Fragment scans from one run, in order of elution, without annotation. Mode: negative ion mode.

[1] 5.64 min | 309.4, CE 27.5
**++++, 50-100%** 291.2
**+++, 20-50%** 309.3
**++, 5-20%** 281.6 265.2 289.3 248.2
**+, 0-5%** 292.2 127.0 240.4 110.8 280.0 277.2 221.5 249.3 167.2 213.4 229.3 230.1 203.2 219.1 181.1

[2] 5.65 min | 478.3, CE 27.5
**++++, 50-100%** 281.2
**+, 0-5%** 214.2

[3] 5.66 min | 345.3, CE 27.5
**++++, 50-100%** 313.3
**++, 5-20%** 314.3
**+, 0-5%** 331.3 327.3

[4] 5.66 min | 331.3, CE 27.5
**++++, 50-100%** 313.2
**+++, 20-50%** 314.3
**+, 0-5%** 331.2

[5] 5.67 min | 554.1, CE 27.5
**++++, 50-100%** 407.3
**+, 0-5%** 433.2 463.3 339.3 490.9 492.5

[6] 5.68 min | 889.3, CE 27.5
**++++, 50-100%** 726.6 767.6
**+++, 20-50%** 740.6 826.7 727.7 741.6 766.5 825.8
**++, 5-20%** 768.6 827.6 811.6 752.6 753.6 825.2 828.7 812.6 851.4
**+, 0-5%** 810.5 853.5 852.5 765.7 742.7

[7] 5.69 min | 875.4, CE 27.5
**++++, 50-100%** 741.7 726.6 742.7
**+++, 20-50%** 727.6 728.7 743.7
**++, 5-20%** 752.6 753.7 754.7
**+, 0-5%** 812.7 813.5 811.6 797.7 798.8 825.8 799.9 739.7 823.6

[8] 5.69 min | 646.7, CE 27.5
**++++, 50-100%** 390.4 627.7 616.7 365.4
**+++, 20-50%** 628.6 617.6 364.4 614.6 391.5 263.2
**++, 5-20%** 629.6 406.5 598.7 366.4 392.5 347.4 615.6 367.4 599.8 237.2 407.5
**+, 0-5%** 261.3

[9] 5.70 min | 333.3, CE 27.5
**++++, 50-100%** 314.3
**+++, 20-50%** 315.3
**+, 0-5%** 316.4 333.3

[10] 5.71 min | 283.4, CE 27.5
**++++, 50-100%** 265.3 283.2
**+++, 20-50%** 174.1
**++, 5-20%** 266.3 263.2 187.1 226.5 253.0 211.2 159.0 251.1 199.2 200.2 135.1 189.1 155.1 239.2 252.0
**+, 0-5%** 169.0 264.0 95.0 255.3

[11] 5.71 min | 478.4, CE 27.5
**++++, 50-100%** 281.2
**++, 5-20%** 282.3
**+, 0-5%** 196.0 214.0

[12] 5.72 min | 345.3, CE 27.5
**++++, 50-100%** 313.3
**+++, 20-50%** 314.4
**+, 0-5%** 331.3 327.4

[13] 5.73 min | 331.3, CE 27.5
**++++, 50-100%** 313.3
**++, 5-20%** 314.3
**+, 0-5%** 331.3

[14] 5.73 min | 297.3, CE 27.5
**++++, 50-100%** 279.3
**+++, 20-50%** 182.9 297.3 280.9 294.0 280.3
**++, 5-20%** 205.3 282.1 184.2 278.4 253.3 239.2 198.1 268.9 226.3 265.0 159.6 171.2 197.0 189.0 255.1 251.4

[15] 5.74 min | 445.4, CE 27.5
**++++, 50-100%** 313.3
**+++, 20-50%** 415.4 314.3
**++, 5-20%** 427.3 416.4 191.0 428.3
**+, 0-5%** 295.3 331.4 192.0 296.3 332.4

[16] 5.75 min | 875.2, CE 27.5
**++++, 50-100%** 741.7 726.6 742.7
**+++, 20-50%** 727.6 743.7
**++, 5-20%** 752.7 753.6 812.7
**+, 0-5%** 728.7 811.7 797.7 798.7 825.7 754.6 799.6 827.2

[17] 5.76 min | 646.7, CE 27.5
**++++, 50-100%** 390.4 616.7 365.4 627.6
**+++, 20-50%** 364.5 614.6 617.8 628.7 391.4 263.1 406.5 615.8
**++, 5-20%** 598.6 366.4 392.5 347.4 629.7 367.4 237.1 599.6
**+, 0-5%** 407.5 261.3

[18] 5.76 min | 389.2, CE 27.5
**++++, 50-100%** 297.2 315.2
**+, 0-5%** 271.2 147.1

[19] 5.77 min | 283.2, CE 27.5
**++++, 50-100%** 265.2 174.1
**+++, 20-50%** 199.0 187.1
**++, 5-20%** 135.1 266.2 83.0 263.2 189.2 109.1 255.1 159.1 200.2 163.0 185.2 214.2
**+, 0-5%** 281.3 203.2 155.0 283.3 146.1 173.1

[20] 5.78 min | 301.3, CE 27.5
**++++, 50-100%** 257.2
**++, 5-20%** 203.2 283.2
**+, 0-5%** 227.1 163.2

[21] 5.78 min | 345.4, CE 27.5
**++++, 50-100%** 313.3
**+++, 20-50%** 314.3
**+, 0-5%** 331.2 327.3 332.3

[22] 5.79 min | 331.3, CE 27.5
**++++, 50-100%** 313.2
**++, 5-20%** 314.2
**+, 0-5%** 331.3

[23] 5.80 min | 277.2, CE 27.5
**++++, 50-100%** 233.1
**+++, 20-50%** 259.1
**+, 0-5%** 257.3 179.2 205.3 260.4 233.9 275.3 247.3 163.2 122.9

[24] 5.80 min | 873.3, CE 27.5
**++++, 50-100%** 741.7
**++, 5-20%** 726.8
**+, 0-5%** 812.6 811.7 571.3 752.7 801.6

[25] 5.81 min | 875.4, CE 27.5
**++++, 50-100%** 741.6 726.6 742.7 727.7
**+++, 20-50%** 743.7
**++, 5-20%** 728.7 753.7 752.6 811.8
**+, 0-5%** 754.8 813.7 812.6 712.5 713.7 825.8 798.7 797.6 799.8 739.7

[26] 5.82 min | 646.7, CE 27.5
**++++, 50-100%** 390.5 616.7 365.4 627.6
**+++, 20-50%** 617.7 364.4 614.7 628.6 391.5 263.2 406.4
**++, 5-20%** 366.4 598.7 347.4 392.5 615.7 629.6 237.1 367.3 599.7
**+, 0-5%** 393.5 407.5

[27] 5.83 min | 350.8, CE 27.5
**++++, 50-100%** 335.2 233.2 277.2 336.3
**++, 5-20%** 259.2 337.2 323.3 321.2 307.2
**+, 0-5%** 330.6 226.2 332.2 317.4 318.6 333.1 310.3 308.4 324.1 329.5 140.7

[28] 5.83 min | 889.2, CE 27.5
**++++, 50-100%** 726.7 740.7
**+++, 20-50%** 767.6 826.5 741.7 766.6 727.7 825.5
**++, 5-20%** 752.6 811.6 740.1 831.6 768.5 827.7
**+, 0-5%** 810.4 753.7 843.4 828.8 837.6 829.8 814.2 844.7

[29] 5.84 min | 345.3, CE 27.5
**++++, 50-100%** 313.4
**++, 5-20%** 314.3
**+, 0-5%** 331.3

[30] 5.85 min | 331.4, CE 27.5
**++++, 50-100%** 313.3
**++, 5-20%** 314.3
**+, 0-5%** 331.2

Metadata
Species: Rattus norvegicus
Acquired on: Thermo Q Exactive Orbitrap
Sample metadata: material: brain tissue; method: negative mode, reversed phase C18-PFP; chromatography: Reversed phase; ACE Excel 2 C18-PFP (100 x 2.1mm, 2um)
Data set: Cocaine administration and withdrawal
